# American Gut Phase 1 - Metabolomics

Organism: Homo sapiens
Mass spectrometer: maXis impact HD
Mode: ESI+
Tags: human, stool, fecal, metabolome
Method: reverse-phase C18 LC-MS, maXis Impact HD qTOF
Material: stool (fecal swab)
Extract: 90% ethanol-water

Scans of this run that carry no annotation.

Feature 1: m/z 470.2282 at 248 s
470.2290 [245]
468.2955 [48]
468.2397 [54]
467.2500 [52]
453.2287 [166]
407.2220 [86]
355.2591 [168]
337.2522 [84]
309.2569 [79]
303.1703 [85]
302.1565 [275]
301.1541 [999]
289.1669 [45]
273.1609 [63]
242.1422 [50]
212.1018 [43]
197.0646 [43]
166.0873 [57]
161.1308 [59]
146.1040 [47]
143.0831 [43]
115.0521 [48]

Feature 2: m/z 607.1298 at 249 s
607.1334 [344]
605.2972 [66]
604.3679 [52]
484.2484 [166]
317.1501 [43]
315.1324 [52]
305.1873 [82]
304.1772 [73]
303.1674 [432]
303.1355 [50]
302.1537 [55]
301.1536 [62]
287.1386 [57]
257.1320 [57]
255.0771 [51]
229.1583 [48]
196.1003 [42]
181.1030 [65]
180.1010 [999]
177.1121 [71]
126.0889 [48]
100.1108 [324]

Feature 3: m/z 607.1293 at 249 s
607.1305 [504]
605.2855 [90]
509.1636 [95]
506.2119 [67]
484.2462 [133]
429.2130 [99]
411.2286 [63]
393.2123 [83]
347.1696 [76]
317.1510 [92]
305.1861 [64]
304.1774 [157]
303.1678 [441]
265.1633 [71]
182.0786 [160]
181.1051 [93]
180.1011 [999]
168.1077 [73]
138.0917 [60]
136.0729 [73]
124.0719 [63]
100.1097 [207]

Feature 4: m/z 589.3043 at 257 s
589.3035 [999]
587.2866 [217]
467.2397 [213]
466.2323 [462]
465.2226 [262]
464.2204 [340]
462.1995 [50]
447.2098 [54]
421.2350 [136]
411.2311 [68]
406.2112 [141]
404.1982 [64]
392.1897 [100]
349.2111 [59]
348.2073 [89]
347.1938 [102]
346.1882 [168]
343.1639 [52]
333.1774 [172]
299.1371 [385]
144.0779 [47]
133.0860 [50]

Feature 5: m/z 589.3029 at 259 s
589.3031 [999]
587.2823 [166]
509.1911 [57]
467.2403 [80]
466.2316 [350]
465.2257 [337]
464.2191 [524]
462.2074 [46]
421.2367 [70]
407.2144 [79]
406.2109 [150]
405.2021 [68]
392.1981 [96]
348.2024 [130]
347.1947 [54]
346.1909 [220]
334.1896 [42]
333.1814 [126]
301.1477 [47]
300.1349 [42]
299.1381 [228]
297.1219 [74]

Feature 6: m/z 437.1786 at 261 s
437.1730 [999]
434.7651 [83]
420.2598 [109]
409.0220 [103]
401.3055 [83]
381.2759 [103]
378.1858 [89]
377.1514 [167]
317.1295 [114]
307.1094 [106]
299.1393 [95]
269.1288 [128]
235.1286 [170]
219.1374 [92]
209.1306 [103]
198.1277 [95]
175.1125 [125]
124.0790 [103]
121.0976 [83]
119.0844 [125]
86.0975 [97]
84.0784 [83]

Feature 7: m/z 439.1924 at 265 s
439.1969 [999]
437.1742 [170]
435.1875 [85]
406.1846 [90]
403.3066 [85]
401.3044 [90]
386.8022 [85]
383.3032 [148]
379.1703 [131]
365.2906 [129]
356.8120 [85]
319.1455 [151]
277.1447 [90]
235.1562 [87]
217.1590 [146]
188.0741 [85]
183.0911 [83]
177.1173 [100]
159.1178 [126]
159.0786 [100]
124.0727 [114]
123.0795 [126]

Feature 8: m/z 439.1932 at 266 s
439.1946 [999]
437.2920 [48]
437.2281 [81]
437.1837 [112]
419.3110 [55]
413.6774 [40]
412.1198 [49]
400.2667 [39]
383.2780 [60]
379.1439 [43]
377.1525 [39]
362.2625 [48]
326.2543 [47]
319.7125 [40]
310.2785 [47]
250.1654 [51]
217.1232 [46]
213.1657 [52]
131.0892 [52]
125.0535 [47]
121.0999 [46]
111.0739 [40]

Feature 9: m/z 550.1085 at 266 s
550.1064 [999]
548.3628 [65]
548.3157 [86]
547.3111 [143]
530.2283 [138]
529.2192 [317]
493.1898 [122]
473.2323 [64]
455.2686 [74]
420.9900 [72]
395.2277 [164]
368.2790 [136]
359.0420 [67]
297.9603 [79]
291.1235 [62]
221.1440 [71]
210.1157 [67]
205.0594 [121]
177.1145 [62]
166.0908 [127]
139.1072 [79]
100.1119 [86]

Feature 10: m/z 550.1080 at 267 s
550.1058 [999]
548.3192 [86]
547.3331 [110]
547.2647 [64]
539.3466 [72]
530.2170 [121]
529.2223 [93]
460.2322 [60]
413.2356 [153]
396.2240 [67]
382.8891 [59]
353.2560 [88]
323.1896 [60]
295.1621 [60]
177.1078 [59]
165.0881 [57]
146.0899 [60]
146.0513 [64]
131.0703 [79]
102.0664 [57]
100.1114 [157]
90.0638 [59]

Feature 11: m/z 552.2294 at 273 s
550.2659 [114]
550.1112 [879]
549.3569 [141]
549.2377 [150]
547.2267 [197]
531.2075 [112]
530.2109 [188]
529.2154 [999]
512.2162 [98]
511.2068 [478]
493.1944 [210]
467.2682 [96]
431.2452 [252]
427.1497 [110]
414.2442 [156]
413.2358 [378]
395.2257 [608]
305.1417 [136]
251.0939 [101]
207.1347 [110]
207.1054 [114]
100.1104 [232]

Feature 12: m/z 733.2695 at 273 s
733.2700 [999]
731.3218 [86]
725.2407 [86]
715.3864 [94]
647.1328 [83]
493.2665 [129]
487.2204 [124]
477.2001 [97]
387.0927 [97]
386.1010 [105]
381.1927 [126]
324.1541 [89]
292.2058 [89]
288.1601 [91]
282.9737 [83]
274.1793 [99]
258.1188 [102]
254.1448 [94]
230.0744 [81]
212.1203 [110]
163.0666 [94]
100.1111 [204]

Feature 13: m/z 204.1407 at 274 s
204.1422 [999]
176.0916 [42]
175.1868 [111]
169.0425 [46]
165.1116 [44]
145.0980 [38]
92.0147 [545]
81.0662 [48]

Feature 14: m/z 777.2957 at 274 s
777.2954 [999]
775.3223 [77]
773.3344 [147]
764.9485 [77]
733.2141 [82]
699.3215 [82]
679.4803 [113]
648.6334 [89]
616.2574 [94]
590.2612 [77]
585.3399 [82]
572.7394 [106]
484.2409 [91]
470.5172 [99]
464.2078 [84]
430.1168 [91]
418.8418 [94]
408.9809 [82]
359.1639 [89]
237.0768 [75]
195.1254 [128]
189.1302 [79]

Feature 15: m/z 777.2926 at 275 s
777.2946 [999]
773.3343 [109]
725.4588 [72]
716.9459 [88]
695.7119 [67]
590.3204 [72]
543.2372 [81]
533.1783 [67]
499.7223 [88]
462.1651 [72]
425.2197 [79]
401.2941 [70]
386.0958 [104]
359.2248 [81]
339.1830 [79]
336.1595 [79]
309.1597 [76]
286.1116 [76]
245.1707 [65]
238.1712 [67]
167.0788 [81]
133.0840 [65]

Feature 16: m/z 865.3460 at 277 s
865.3482 [999]
862.3712 [133]
861.3884 [104]
849.3420 [60]
844.3591 [64]
736.8325 [54]
621.9152 [66]
589.3097 [135]
507.2737 [57]
495.2354 [111]
433.6941 [57]
397.2893 [83]
386.0943 [140]
385.0919 [145]
358.2740 [88]
357.2843 [121]
308.1233 [83]
295.1415 [57]
263.2057 [57]
199.1503 [81]
193.0469 [55]
166.0934 [54]

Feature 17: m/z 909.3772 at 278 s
909.3719 [999]
907.4285 [63]
905.9946 [70]
905.4188 [215]
781.3620 [63]
758.8427 [76]
529.2217 [63]
443.2475 [61]
435.1892 [61]
422.1705 [61]
401.3127 [74]
387.2500 [70]
386.0911 [162]
385.0918 [110]
369.1586 [72]
357.2799 [101]
302.1605 [150]
291.1324 [74]
282.1166 [63]
195.0541 [63]
174.9976 [59]
130.0147 [80]

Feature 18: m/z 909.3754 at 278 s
909.3757 [999]
907.8083 [82]
905.4150 [257]
626.2599 [68]
621.9193 [86]
543.3434 [84]
543.1993 [66]
522.3071 [84]
501.8022 [72]
473.1375 [64]
439.2027 [76]
435.3146 [84]
398.2610 [74]
397.2621 [82]
386.0963 [90]
385.0907 [95]
301.1710 [86]
295.1089 [72]
291.2102 [70]
215.0271 [70]
174.2143 [66]
159.0082 [90]

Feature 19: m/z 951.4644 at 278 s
951.4601 [493]
949.4345 [534]
948.4364 [447]
765.3964 [333]
684.2994 [716]
666.2954 [424]
663.3119 [351]
557.2017 [388]
541.2007 [465]
536.2207 [260]
475.1957 [306]
473.1455 [260]
394.1427 [474]
385.0831 [306]
383.1588 [447]
381.1369 [278]
378.1451 [666]
358.2843 [319]
343.1622 [278]
303.1710 [360]
301.1548 [999]
218.0810 [397]

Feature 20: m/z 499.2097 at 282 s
499.2075 [116]
472.2123 [98]
451.2686 [92]
418.1879 [74]
395.0754 [71]
388.1604 [103]
379.1234 [87]
362.2758 [71]
341.2537 [74]
276.1618 [71]
255.1499 [85]
245.1512 [71]
243.2120 [74]
212.0940 [71]
152.0842 [90]
147.1082 [156]
144.9329 [137]
142.9365 [999]
134.0546 [85]
131.9704 [74]
126.0948 [79]
120.0832 [79]

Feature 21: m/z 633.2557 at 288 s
633.2568 [999]
429.2124 [107]
427.1476 [147]
411.1969 [114]
379.7225 [96]
327.1295 [93]
311.1690 [110]
300.1460 [259]
299.1355 [607]
298.1211 [119]
285.1305 [149]
256.9760 [180]
255.1120 [296]
250.0584 [93]
245.1335 [100]
244.8484 [103]
225.1073 [93]
223.1039 [93]
221.1397 [86]
188.1075 [145]
185.1311 [100]
168.1017 [84]

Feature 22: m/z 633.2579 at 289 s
633.2551 [999]
553.2212 [134]
509.1750 [125]
411.2084 [262]
409.1805 [131]
374.2968 [115]
356.1480 [115]
318.1230 [109]
315.1261 [115]
309.1230 [134]
303.9129 [109]
301.1490 [112]
300.1459 [309]
299.1389 [471]
296.1953 [119]
285.1176 [159]
283.1140 [109]
274.9878 [109]
267.1140 [150]
251.1460 [125]
250.0662 [137]
227.1202 [190]

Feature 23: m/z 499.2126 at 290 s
497.2774 [104]
497.2045 [107]
457.2458 [145]
434.2393 [98]
426.7499 [151]
381.3532 [98]
357.2768 [148]
331.2094 [117]
319.2050 [101]
303.1899 [104]
289.1208 [98]
252.9070 [113]
235.0922 [104]
222.0603 [113]
215.1841 [104]
201.1769 [113]
195.1292 [101]
173.0426 [98]
146.0934 [107]
142.9364 [999]
142.9097 [135]
108.0863 [91]

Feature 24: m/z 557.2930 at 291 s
557.2935 [740]
555.3083 [999]
549.2497 [87]
518.3174 [95]
501.3023 [92]
500.2552 [82]
499.8494 [95]
456.8648 [79]
329.0697 [71]
302.1566 [82]
276.1583 [87]
243.1448 [100]
217.1294 [90]
203.1823 [79]
167.0887 [108]
164.9175 [79]
142.9379 [82]
141.1229 [90]
131.0709 [211]
119.0819 [174]
117.0918 [71]
85.0277 [158]

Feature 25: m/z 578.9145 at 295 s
578.9166 [180]
561.9138 [132]
560.9069 [331]
531.2281 [177]
514.2128 [144]
513.2255 [388]
495.2154 [407]
433.2588 [149]
415.2523 [414]
391.9544 [455]
372.8203 [999]
299.1400 [228]
297.1242 [721]
270.1358 [168]
269.1271 [268]
266.0550 [213]
265.0520 [347]
237.1061 [139]
237.0561 [218]
225.1035 [172]
209.1053 [141]
189.0889 [189]

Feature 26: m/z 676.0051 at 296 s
676.0102 [999]
661.1884 [69]
632.1703 [62]
622.2318 [67]
536.2889 [67]
518.7478 [82]
503.3735 [82]
472.2249 [75]
466.2427 [62]
401.9682 [62]
398.8358 [131]
385.1824 [71]
372.8238 [146]
360.1173 [69]
346.1924 [62]
319.1366 [73]
293.1431 [69]
166.0937 [67]
163.0918 [62]
160.0466 [80]
100.1073 [69]
89.0587 [155]

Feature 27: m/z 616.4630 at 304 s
616.4713 [999]
614.2930 [218]
599.4306 [329]
540.0071 [518]
475.9873 [337]
413.9725 [525]
351.9552 [274]
349.9643 [381]
331.9539 [329]
321.1547 [337]
291.9367 [359]
289.9420 [259]
288.9310 [259]
287.9481 [518]
285.9479 [215]
267.9334 [296]
245.9353 [255]
243.9422 [366]
204.9692 [285]
175.1306 [263]
164.9557 [281]
117.0889 [374]

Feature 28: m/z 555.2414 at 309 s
555.2444 [999]
553.3094 [67]
553.2629 [381]
553.1851 [91]
552.4803 [59]
499.2728 [62]
495.2249 [210]
494.2431 [71]
493.2610 [74]
435.2013 [220]
421.2790 [52]
372.1803 [54]
264.1794 [64]
233.1542 [79]
193.0533 [67]
188.0977 [52]
181.1231 [59]
177.9763 [62]
173.1355 [104]
165.0876 [54]
145.0994 [193]
144.0893 [74]

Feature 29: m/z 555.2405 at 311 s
555.2427 [999]
553.2592 [629]
552.2498 [57]
497.2293 [48]
496.2486 [53]
496.2085 [48]
495.2203 [167]
494.2444 [137]
493.2401 [221]
435.2087 [111]
434.2197 [102]
433.2207 [88]
375.1882 [65]
373.1997 [71]
313.1683 [65]
277.0019 [57]
232.1782 [48]
173.1308 [225]
157.1013 [92]
145.0998 [89]
139.0983 [63]
135.1175 [61]

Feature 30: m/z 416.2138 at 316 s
135.0788 [155]
133.0629 [44]
120.0882 [103]
119.0843 [999]

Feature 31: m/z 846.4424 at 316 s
842.3505 [62]
808.4961 [55]
727.4851 [55]
480.3290 [64]
440.0110 [55]
437.1907 [212]
434.2396 [82]
432.6663 [60]
432.2393 [392]
416.2241 [248]
415.2117 [999]
401.1674 [55]
377.2130 [59]
341.1654 [69]
282.1498 [80]
281.1348 [284]
247.1017 [55]
241.9151 [55]
136.0791 [152]
135.0810 [411]
120.0888 [139]
119.0849 [749]

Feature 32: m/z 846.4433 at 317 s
844.3483 [60]
843.4468 [56]
822.7406 [56]
808.4798 [65]
694.7203 [69]
679.3704 [87]
633.3414 [58]
609.3032 [56]
555.2731 [58]
531.2612 [73]
457.2500 [78]
455.2645 [67]
438.1991 [98]
437.1937 [140]
433.2455 [167]
432.2371 [590]
417.2119 [98]
416.2138 [278]
415.2146 [999]
145.0482 [53]
135.0794 [162]
119.0833 [398]

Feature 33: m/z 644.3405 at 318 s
644.3394 [628]
641.2993 [53]
483.2786 [108]
466.2672 [60]
465.2622 [116]
448.2608 [63]
447.2449 [59]
353.1748 [52]
343.1311 [52]
336.1705 [73]
335.1565 [158]
333.1580 [43]
313.2585 [59]
312.2638 [222]
311.2574 [999]
230.2445 [308]
229.0504 [90]
219.2052 [51]
162.0750 [457]
155.0137 [110]
144.0620 [71]
89.0597 [59]

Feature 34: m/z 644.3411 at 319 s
644.3433 [767]
641.2953 [142]
616.8682 [59]
465.2551 [88]
447.2511 [97]
392.2247 [61]
353.1788 [76]
343.1327 [69]
341.1656 [59]
335.1684 [118]
312.2671 [101]
311.2559 [911]
247.0520 [83]
173.0176 [80]
162.0766 [999]
158.1001 [57]
155.0110 [102]
145.0492 [73]
115.0528 [64]
110.0997 [59]
89.0611 [108]
77.0438 [64]

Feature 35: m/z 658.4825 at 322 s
656.3010 [105]
655.4034 [95]
655.2849 [161]
617.1832 [95]
616.1865 [118]
417.2387 [118]
415.2592 [85]
373.6934 [90]
363.1823 [120]
358.1509 [123]
357.1480 [341]
349.2614 [233]
343.1291 [241]
247.0621 [85]
234.1826 [123]
233.1732 [369]
175.1334 [825]
147.0798 [131]
119.0471 [85]
118.0924 [151]
117.0902 [999]
115.0780 [236]

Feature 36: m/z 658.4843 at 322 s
658.4909 [82]
656.3851 [113]
655.3650 [78]
616.1695 [239]
425.3073 [73]
395.2415 [73]
382.1678 [69]
375.1566 [71]
353.2013 [78]
349.2523 [132]
343.1297 [145]
291.2154 [212]
284.1224 [71]
234.1706 [76]
233.1722 [327]
231.1472 [75]
175.1306 [563]
165.0848 [71]
135.0959 [69]
118.0934 [86]
117.0906 [999]
115.0725 [75]

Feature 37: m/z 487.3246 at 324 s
487.3233 [999]
470.3612 [72]
447.2150 [72]
444.1461 [212]
426.1337 [130]
413.2607 [145]
383.0960 [86]
364.0976 [74]
351.2110 [74]
312.2635 [84]
307.1900 [99]
293.2139 [133]
277.9816 [76]
267.1589 [82]
249.1883 [74]
233.1849 [69]
175.1456 [181]
162.1150 [219]
146.1021 [88]
145.0969 [86]
122.1057 [90]
104.9104 [103]

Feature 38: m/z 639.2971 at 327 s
639.3017 [999]
619.3895 [85]
581.2590 [135]
579.2780 [274]
550.2701 [70]
520.2601 [90]
519.2631 [157]
459.2419 [209]
429.1362 [72]
339.1979 [115]
331.1900 [81]
313.2719 [70]
173.1303 [79]
166.0954 [70]
165.0915 [200]
147.1137 [115]
145.1022 [105]
135.0731 [65]
131.0708 [72]
113.0593 [67]
102.0671 [97]
89.0628 [117]

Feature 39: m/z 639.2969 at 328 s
639.3000 [999]
636.3427 [221]
580.2817 [128]
579.2814 [230]
559.2770 [159]
519.2531 [153]
461.2044 [108]
459.2410 [148]
427.3618 [131]
400.2077 [128]
331.1976 [179]
313.2728 [258]
313.1867 [131]
305.1669 [125]
279.1443 [97]
257.1751 [119]
239.1758 [97]
199.1525 [241]
165.0889 [102]
157.1110 [128]
131.0778 [119]
117.0574 [116]

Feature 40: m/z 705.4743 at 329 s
703.7570 [148]
703.7134 [88]
696.1104 [92]
665.2566 [83]
646.3204 [86]
643.3189 [94]
374.2782 [133]
373.2715 [349]
371.1654 [122]
358.2844 [244]
357.2763 [999]
356.2666 [86]
355.2644 [813]
351.1214 [92]
337.2572 [135]
316.2812 [154]
295.1060 [83]
225.1632 [216]
199.1467 [139]
195.1407 [122]
184.0724 [83]
137.0965 [103]

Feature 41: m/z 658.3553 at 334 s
658.3563 [999]
655.3124 [105]
497.2894 [68]
479.2747 [117]
349.1815 [81]
335.1661 [51]
326.2765 [255]
325.2730 [990]
247.0527 [53]
173.0200 [65]
162.0751 [649]
144.0672 [58]

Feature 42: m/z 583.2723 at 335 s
583.2740 [999]
581.2961 [723]
524.2448 [110]
523.2524 [174]
522.2776 [74]
521.2764 [142]
463.2332 [64]
461.2483 [64]
403.2006 [91]
401.2210 [46]
326.7123 [40]
262.1878 [41]
259.2057 [44]
241.1935 [50]
223.1437 [45]
201.1631 [112]
199.1490 [36]
172.1181 [46]
145.0955 [65]
144.0611 [54]
135.1175 [36]
120.0492 [35]

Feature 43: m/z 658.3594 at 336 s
658.3578 [929]
655.3235 [126]
652.3731 [93]
595.3013 [93]
479.2701 [189]
435.4119 [86]
389.1761 [75]
349.1823 [88]
335.1605 [88]
335.1031 [75]
326.2751 [234]
325.2771 [999]
253.1157 [81]
213.0284 [98]
199.1665 [73]
165.0901 [93]
163.0720 [161]
162.1105 [73]
162.0741 [682]
101.0678 [81]
93.0696 [91]
84.0920 [123]

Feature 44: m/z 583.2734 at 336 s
583.2751 [800]
581.2933 [999]
565.3913 [56]
546.3622 [85]
524.2463 [158]
523.2554 [129]
521.2715 [143]
463.2253 [56]
461.2582 [114]
416.8356 [53]
405.2536 [57]
404.2100 [62]
403.2026 [53]
343.1917 [54]
283.2112 [54]
237.1297 [53]
227.1334 [61]
201.1588 [78]
199.1324 [71]
147.1159 [69]
146.1040 [79]
121.1026 [53]

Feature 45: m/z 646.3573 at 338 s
646.3563 [804]
485.2857 [48]
468.2806 [47]
467.2775 [149]
449.2610 [60]
315.2801 [44]
314.2767 [230]
313.2726 [999]
247.0576 [50]
173.0195 [49]
163.0779 [79]
162.0746 [674]
155.0104 [59]
144.0656 [47]

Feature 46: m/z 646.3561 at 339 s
646.3575 [999]
485.2841 [72]
467.2786 [132]
449.2651 [79]
314.2764 [170]
313.2724 [871]
173.0195 [49]
163.0777 [91]
162.0757 [747]
155.0087 [44]
144.0670 [61]

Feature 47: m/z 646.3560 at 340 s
646.3500 [633]
644.4122 [66]
644.0136 [69]
485.2981 [95]
475.7585 [43]
467.2732 [57]
405.2668 [44]
314.2798 [175]
313.2723 [733]
303.1958 [42]
247.0542 [50]
163.0760 [81]
162.0754 [999]
155.0090 [108]
139.1109 [70]
126.0539 [48]
109.1027 [56]
89.0573 [50]

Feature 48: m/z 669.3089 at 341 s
669.3134 [999]
667.3344 [539]
667.2549 [58]
660.0210 [56]
609.2846 [288]
607.3068 [122]
591.0312 [48]
553.3436 [55]
549.2624 [110]
548.4728 [60]
547.2814 [105]
489.2936 [48]
489.2472 [171]
487.2707 [107]
340.2845 [219]
227.1816 [97]
199.1527 [62]
193.0846 [51]
162.0758 [56]
159.1145 [69]
145.0976 [117]
95.0838 [80]

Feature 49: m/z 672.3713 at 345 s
672.3722 [571]
670.3094 [61]
669.3204 [167]
610.2892 [42]
609.2817 [56]
493.2897 [104]
475.2834 [74]
340.2975 [158]
339.2886 [999]
265.2516 [70]
227.1815 [40]
173.0231 [52]
163.0795 [55]
162.0754 [807]
144.0662 [57]
119.0871 [46]

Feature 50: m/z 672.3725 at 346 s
672.3740 [999]
670.3131 [69]
669.3095 [182]
511.3025 [97]
494.2995 [53]
493.2935 [182]
475.2804 [60]
341.2955 [48]
340.2927 [192]
339.2886 [894]
247.0576 [43]
173.0194 [49]
162.0759 [700]
144.0636 [42]

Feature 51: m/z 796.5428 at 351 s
796.5482 [999]
794.7100 [37]
794.5082 [29]
794.3944 [38]
793.5374 [30]
793.4681 [44]
792.5774 [39]
715.5348 [30]
644.8372 [31]
603.0439 [33]
460.1306 [31]
454.2777 [69]
413.1474 [32]
371.1617 [47]
344.2206 [32]
313.2737 [88]
300.2875 [41]
282.2794 [34]
216.0728 [36]
162.1130 [30]
131.0820 [45]
113.1303 [32]

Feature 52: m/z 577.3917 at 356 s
577.3922 [999]
575.3421 [16]
574.4421 [10]
557.4031 [9]
552.9983 [9]
521.2880 [9]
499.2929 [9]
465.1238 [10]
439.2701 [9]
380.2467 [10]
379.2515 [16]
319.1788 [9]
297.2387 [8]
259.2061 [12]
257.1879 [9]
236.1062 [8]
223.1654 [8]
201.0574 [11]
184.0707 [8]
178.1040 [10]
149.0993 [8]
89.0552 [14]

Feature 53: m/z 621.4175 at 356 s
621.4209 [999]
558.0165 [213]
540.0037 [404]
477.9934 [220]
475.9920 [153]
455.9837 [127]
413.9746 [111]
393.9683 [182]
373.9644 [82]
351.9587 [179]
331.9526 [171]
329.9581 [72]
291.9389 [75]
289.9414 [158]
287.9473 [155]
285.9507 [79]
274.9307 [89]
267.9386 [90]
247.9327 [86]
246.9181 [121]
245.9332 [173]
243.9405 [122]

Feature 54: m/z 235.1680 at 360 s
235.1698 [999]
211.9405 [30]
179.1040 [190]
87.0440 [41]

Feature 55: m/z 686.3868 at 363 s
686.3876 [742]
683.3638 [190]
614.3821 [48]
613.3502 [65]
567.3070 [65]
564.0173 [45]
507.2980 [121]
433.2887 [53]
409.0554 [45]
373.2795 [71]
355.3116 [130]
354.3106 [265]
353.3015 [999]
327.2329 [64]
247.0576 [84]
173.0170 [141]
162.0745 [548]
144.0632 [53]
135.0868 [70]
133.0825 [69]
116.0725 [52]
83.0832 [45]

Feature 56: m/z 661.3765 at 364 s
661.3731 [999]
659.4045 [62]
658.3840 [66]
658.3467 [29]
658.0630 [56]
657.2179 [29]
641.3947 [29]
546.9217 [32]
516.3247 [34]
499.3210 [79]
480.2993 [29]
322.2684 [78]
284.3120 [32]
277.1623 [34]
221.1399 [44]
191.1030 [42]
185.1341 [28]
166.0876 [33]
148.1231 [33]
138.0301 [31]
133.0885 [46]
89.0619 [79]

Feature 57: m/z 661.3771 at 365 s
661.3774 [999]
659.3735 [77]
658.5797 [67]
658.4113 [71]
639.3777 [69]
501.3362 [85]
499.3151 [75]
476.1784 [67]
437.2513 [81]
351.2281 [79]
322.2688 [71]
277.2253 [100]
221.1373 [126]
193.1139 [75]
185.0939 [67]
177.1096 [90]
161.1328 [130]
147.0824 [100]
133.0859 [175]
103.0341 [77]
89.0601 [110]
83.0856 [73]

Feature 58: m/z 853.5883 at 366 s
853.5895 [999]
851.5510 [51]
850.6544 [29]
849.6246 [40]
825.0574 [27]
793.3970 [34]
793.3579 [30]
776.5908 [33]
764.5544 [28]
735.3491 [27]
674.3296 [31]
670.9540 [31]
613.3069 [29]
493.2662 [36]
462.7899 [28]
433.2407 [30]
353.3054 [31]
302.3060 [31]
171.1105 [30]
136.0802 [29]
124.0377 [26]
89.0592 [30]

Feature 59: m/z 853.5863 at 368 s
853.5877 [999]
851.6205 [15]
850.6426 [33]
850.0297 [26]
849.6403 [16]
848.9851 [17]
794.3448 [22]
793.3677 [25]
735.3663 [15]
679.4847 [17]
518.3009 [16]
385.1877 [15]
368.2594 [22]
283.1440 [16]
233.1769 [16]
177.1655 [18]
175.1316 [22]
150.0530 [49]
133.0809 [22]
117.0842 [16]
97.0664 [18]
89.0585 [16]

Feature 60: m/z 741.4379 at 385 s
741.4412 [999]
739.3910 [52]
738.5090 [30]
738.3746 [125]
737.5078 [24]
737.3699 [26]
684.4420 [58]
683.4341 [58]
678.3462 [26]
655.3329 [27]
618.3295 [22]
570.9864 [25]
559.3372 [27]
500.3224 [21]
499.3089 [27]
332.1451 [24]
291.2334 [24]
282.2823 [43]
199.1252 [22]
182.0690 [25]
133.0883 [22]
103.0379 [25]
